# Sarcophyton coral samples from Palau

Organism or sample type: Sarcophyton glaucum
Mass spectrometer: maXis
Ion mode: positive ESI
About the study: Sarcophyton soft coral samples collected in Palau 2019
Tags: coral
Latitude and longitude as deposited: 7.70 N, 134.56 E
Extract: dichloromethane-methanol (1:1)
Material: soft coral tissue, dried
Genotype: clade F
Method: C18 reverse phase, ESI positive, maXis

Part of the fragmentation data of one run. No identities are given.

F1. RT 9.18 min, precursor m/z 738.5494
1. (736.5090,165)
2. (735.4955,228)
3. (681.4841,73)
4. (680.4662,108)
5. (679.4699,181)
6. (613.5530,62)
7. (597.5234,51)
8. (558.4909,72)
9. (540.4755,50)
10. (533.4882,69)
11. (457.1184,42)
12. (450.2670,65)
13. (449.2602,182)
14. (432.2486,96)
15. (378.2699,62)
16. (376.3130,64)
17. (362.2703,75)
18. (361.2666,435)
19. (294.2740,95)
20. (293.2719,522)
21. (280.2530,106)
22. (260.2231,114)
23. (243.1970,42)
24. (203.1625,46)
25. (185.0590,66)
26. (184.0544,1000)
27. (146.9592,132)
28. (133.0765,41)

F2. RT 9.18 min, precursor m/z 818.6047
1. (818.6041,396)
2. (816.6005,372)
3. (815.6307,49)
4. (815.5795,27)
5. (800.6016,20)
6. (799.5954,67)
7. (798.5955,93)
8. (763.5126,38)
9. (761.5457,61)
10. (760.5386,227)
11. (759.5337,456)
12. (758.5224,28)
13. (757.5203,31)
14. (687.4824,27)
15. (636.5420,78)
16. (635.5358,131)
17. (614.5626,27)
18. (613.5565,81)
19. (383.3609,28)
20. (185.0576,54)
21. (184.0548,1000)
22. (146.9606,127)
23. (132.0776,30)
24. (104.0797,92)
25. (86.0674,57)

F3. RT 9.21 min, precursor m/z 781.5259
1. (781.5262,1000)
2. (779.5028,45)
3. (767.5802,32)
4. (766.5765,34)
5. (723.5268,29)
6. (721.5040,42)
7. (613.5233,32)
8. (612.5168,55)
9. (527.2829,26)
10. (526.2844,124)
11. (525.2806,395)
12. (466.2576,41)
13. (465.2552,107)
14. (361.2682,20)
15. (185.0578,53)
16. (184.0548,813)
17. (168.0573,19)

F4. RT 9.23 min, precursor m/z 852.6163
1. (850.7210,59)
2. (849.7407,36)
3. (748.5347,42)
4. (688.4840,46)
5. (687.4824,84)
6. (686.4681,166)
7. (685.4654,332)
8. (669.6088,122)
9. (668.6049,556)
10. (667.6015,1000)
11. (666.5911,45)
12. (665.5901,138)
13. (428.3113,73)
14. (425.2947,41)
15. (415.3178,60)
16. (338.2983,33)
17. (253.2761,38)
18. (217.1815,25)
19. (197.2053,26)
20. (184.0548,349)
21. (183.1922,35)
22. (169.1747,25)
23. (141.1406,39)
24. (127.1234,50)
25. (121.0766,28)
26. (113.1078,42)
27. (99.0903,47)
28. (85.0721,57)

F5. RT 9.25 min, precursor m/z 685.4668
1. (685.4665,1000)
2. (682.5995,5)
3. (627.4511,6)
4. (626.4480,24)
5. (625.4443,56)
6. (430.2234,23)
7. (429.2198,96)
8. (388.2119,6)
9. (387.2074,29)
10. (371.2032,7)
11. (370.1997,47)
12. (369.1960,206)
13. (343.1802,7)
14. (329.2018,16)
15. (315.1849,5)
16. (297.1742,11)
17. (279.1638,6)
18. (231.1234,6)
19. (213.1102,11)
20. (187.0936,6)
21. (137.0732,5)
22. (85.0363,5)

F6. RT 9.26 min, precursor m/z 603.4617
1. (603.4571,193)
2. (347.2123,223)
3. (330.2045,199)
4. (329.2021,1000)
5. (315.1855,169)
6. (311.1898,386)
7. (298.1766,215)
8. (297.1735,801)
9. (280.1653,179)
10. (279.1625,805)
11. (261.1508,159)
12. (255.1614,174)
13. (253.1449,279)
14. (245.1403,179)
15. (237.1490,282)
16. (231.1226,200)
17. (229.1067,177)
18. (223.0967,204)
19. (214.1147,156)
20. (213.1111,845)
21. (197.0781,855)
22. (195.0989,482)
23. (187.0929,201)
24. (185.0767,215)
25. (171.0969,257)
26. (169.0811,455)
27. (155.0643,140)
28. (127.0512,156)

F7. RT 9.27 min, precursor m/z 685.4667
1. (685.4665,1000)
2. (683.6069,5)
3. (682.6002,11)
4. (626.4480,24)
5. (625.4448,69)
6. (431.2266,5)
7. (430.2240,29)
8. (429.2192,99)
9. (388.2122,8)
10. (387.2063,30)
11. (371.2040,8)
12. (370.1994,49)
13. (369.1962,206)
14. (343.1788,8)
15. (329.2020,16)
16. (315.1847,8)
17. (297.1762,10)
18. (279.1598,8)
19. (231.1238,7)
20. (213.1115,14)
21. (205.1035,6)
22. (197.0783,6)
23. (187.0928,7)
24. (137.0738,8)
25. (85.0355,5)

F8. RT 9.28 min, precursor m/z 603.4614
1. (603.4608,291)
2. (601.4296,265)
3. (543.4378,163)
4. (347.2132,283)
5. (330.2042,191)
6. (329.2009,1000)
7. (315.1870,238)
8. (311.1894,291)
9. (298.1763,168)
10. (297.1745,826)
11. (280.1656,174)
12. (279.1628,655)
13. (269.1761,167)
14. (253.1460,257)
15. (251.1684,160)
16. (241.1090,160)
17. (237.1482,336)
18. (231.1218,178)
19. (229.1077,248)
20. (223.0950,186)
21. (213.1103,730)
22. (197.0779,784)
23. (195.0981,575)
24. (185.1136,180)
25. (185.0782,284)
26. (171.0969,217)
27. (169.0803,422)
28. (147.0589,155)

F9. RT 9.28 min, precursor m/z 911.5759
1. (911.5753,1000)
2. (909.7709,9)
3. (909.6862,8)
4. (909.6155,13)
5. (908.7046,14)
6. (892.6111,9)
7. (851.5498,12)
8. (774.5543,11)
9. (749.5201,10)
10. (687.4835,10)
11. (686.4666,16)
12. (685.4658,21)
13. (683.5242,8)
14. (660.3697,13)
15. (659.3631,65)
16. (656.3284,17)
17. (655.3367,28)
18. (593.4147,14)
19. (577.4269,12)
20. (536.3526,27)
21. (519.3511,18)
22. (518.3448,71)
23. (515.2563,13)
24. (314.2658,13)
25. (313.2632,12)
26. (184.0546,18)
27. (132.0777,34)
28. (104.0804,65)

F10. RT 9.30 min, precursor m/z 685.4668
1. (685.4669,1000)
2. (683.6044,5)
3. (682.5985,10)
4. (627.4559,6)
5. (626.4476,23)
6. (625.4440,56)
7. (430.2237,29)
8. (429.2193,110)
9. (388.2115,6)
10. (387.2069,32)
11. (371.2072,7)
12. (370.1998,44)
13. (369.1961,217)
14. (343.1799,7)
15. (329.2007,14)
16. (315.1840,5)
17. (297.1743,13)
18. (231.1227,8)
19. (213.1104,10)
20. (205.1055,5)
21. (169.0814,7)
22. (137.0732,7)
23. (85.0358,6)

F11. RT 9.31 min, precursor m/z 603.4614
1. (603.4531,298)
2. (601.4714,320)
3. (493.2747,183)
4. (347.2145,217)
5. (330.2051,269)
6. (329.2019,833)
7. (311.1910,462)
8. (297.1734,844)
9. (280.1666,199)
10. (279.1616,1000)
11. (261.1488,223)
12. (253.1452,381)
13. (251.1657,193)
14. (237.1475,317)
15. (231.1247,235)
16. (225.0607,186)
17. (223.0956,250)
18. (214.1152,191)
19. (213.1111,911)
20. (205.1054,177)
21. (197.0784,975)
22. (195.0988,426)
23. (187.0927,238)
24. (185.0787,189)
25. (171.0967,243)
26. (169.0810,354)
27. (127.0518,189)
28. (85.0351,211)

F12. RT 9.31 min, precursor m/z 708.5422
1. (706.6419,151)
2. (706.5973,291)
3. (706.5068,497)
4. (705.5840,553)
5. (705.4952,433)
6. (647.5388,208)
7. (646.5410,629)
8. (645.4564,155)
9. (644.5314,149)
10. (455.2926,166)
11. (454.2903,607)
12. (453.3005,148)
13. (403.2381,259)
14. (390.2932,394)
15. (369.1964,188)
16. (362.2675,160)
17. (361.2676,452)
18. (329.1951,226)
19. (279.1636,165)
20. (231.1266,173)
21. (205.1048,180)
22. (203.1646,161)
23. (197.0770,252)
24. (184.0537,1000)
25. (182.0384,224)
26. (161.1128,152)
27. (109.0741,149)
28. (108.0219,171)
